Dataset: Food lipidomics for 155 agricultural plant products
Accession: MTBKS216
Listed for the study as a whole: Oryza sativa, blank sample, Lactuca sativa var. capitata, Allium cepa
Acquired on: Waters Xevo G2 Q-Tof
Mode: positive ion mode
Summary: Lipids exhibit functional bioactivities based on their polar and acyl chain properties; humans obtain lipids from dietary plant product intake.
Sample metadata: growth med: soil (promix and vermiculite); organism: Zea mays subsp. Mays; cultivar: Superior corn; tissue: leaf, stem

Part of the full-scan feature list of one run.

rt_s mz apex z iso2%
399 1029.752 8.4e3 - -
401 856.677 2.3e4 1 15
402 1050.814 2.2e4 1 25
404 886.725 4.8e3 1 13
404 1055.775 4.3e3 - -
405 782.642 7.1e3 1 -
405 772.275 3.4e3 - -
405 829.704 3.4e3 1 -
405 773.273 3.0e3 - -
406 814.667 6.4e4 1 19
406 784.654 4.1e3 1 -
407 903.540 6.5e3 1 101
407 819.632 2.4e3 - -
407 780.618 2.3e3 1 -
407 694.633 6.1e3 1 -
407 812.642 2.6e3 1 -
410 696.686 1.5e4 1 11
410 1032.803 4.6e3 1 23
411 696.683 1.4e4 1 12
411 1076.829 4.7e3 1 -
412 982.818 3.4e3 - -
413 860.732 8.6e3 1 26
413 924.728 2.4e3 - -
414 1059.820 2.9e3 1 -
415 1026.816 1.0e4 1 24
416 912.746 3.9e3 1 -
416 427.377 2.5e3 - -
417 886.739 3.0e3 1 -
417 1102.832 2.5e3 - -
418 720.650 2.3e3 - -
418 901.740 3.6e3 - -
418 714.503 2.7e3 - -
419 392.288 2.8e3 1 -
420 900.739 6.0e3 - -
421 1058.800 3.2e3 - -
421 1057.782 2.7e3 - -
422 749.620 4.9e3 1 -
423 1052.830 1.0e4 1 -
423 1008.807 3.8e3 1 -
424 812.674 7.6e4 1 19
424 826.695 2.6e3 1 -
424 833.605 2.4e3 - -
425 853.700 7.4e3 1 23
425 817.633 3.9e3 1 -
425 1034.820 9.1e3 1 30
425 1078.841 3.3e3 1 42
427 1039.774 2.4e3 1 39
428 864.629 2.0e4 1 29
429 927.759 3.5e3 - -
430 884.707 3.9e3 - -
431 926.754 6.1e3 - -
431 1060.840 3.5e3 1 31
431 762.656 3.1e3 1 19
432 228.196 2.3e3 - -
433 846.293 5.0e3 1 67
435 722.665 1.1e4 1 21
436 767.648 4.5e3 - -
437 548.539 2.9e3 - -
437 391.283 1.0e4 - -
437 766.647 8.7e3 1 19
437 170.129 3.7e3 - -
437 941.646 3.4e3 1 -
437 714.506 3.1e3 - -
437 1015.769 3.1e3 - -
437 857.516 2.8e3 - -
438 1012.833 3.9e3 1 -
438 712.642 3.8e3 1 -
438 484.545 3.4e3 - -
439 1010.822 1.5e4 - -
440 812.652 8.1e4 1 -
440 698.584 1.0e4 1 -
440 853.678 7.2e3 1 -
440 796.627 2.3e3 - -
442 814.685 1.0e5 1 16
442 688.624 5.0e3 - -
442 819.647 2.8e3 1 -
442 888.758 2.8e3 1 -
444 768.663 6.7e4 1 17
444 859.532 1.1e4 - -
444 857.530 9.2e3 1 -
444 1036.833 7.2e3 1 -
444 750.630 6.9e3 - -
444 751.636 5.9e3 - -
444 980.801 3.2e3 - -
445 890.719 7.8e4 1 22
445 966.822 9.5e3 - -
445 751.629 5.4e3 - -
445 931.749 4.7e3 - -
445 968.829 2.6e3 1 -
445 895.680 2.4e3 - -
447 626.588 4.0e3 1 -
449 698.661 2.5e3 - -
450 882.731 3.7e3 - -
450 764.672 3.4e3 1 -
450 881.739 2.4e3 - -
450 845.657 2.3e3 - -
451 840.703 5.2e4 1 20
451 845.672 3.1e3 - -
452 914.771 2.5e3 1 -
454 550.554 2.7e3 1 -
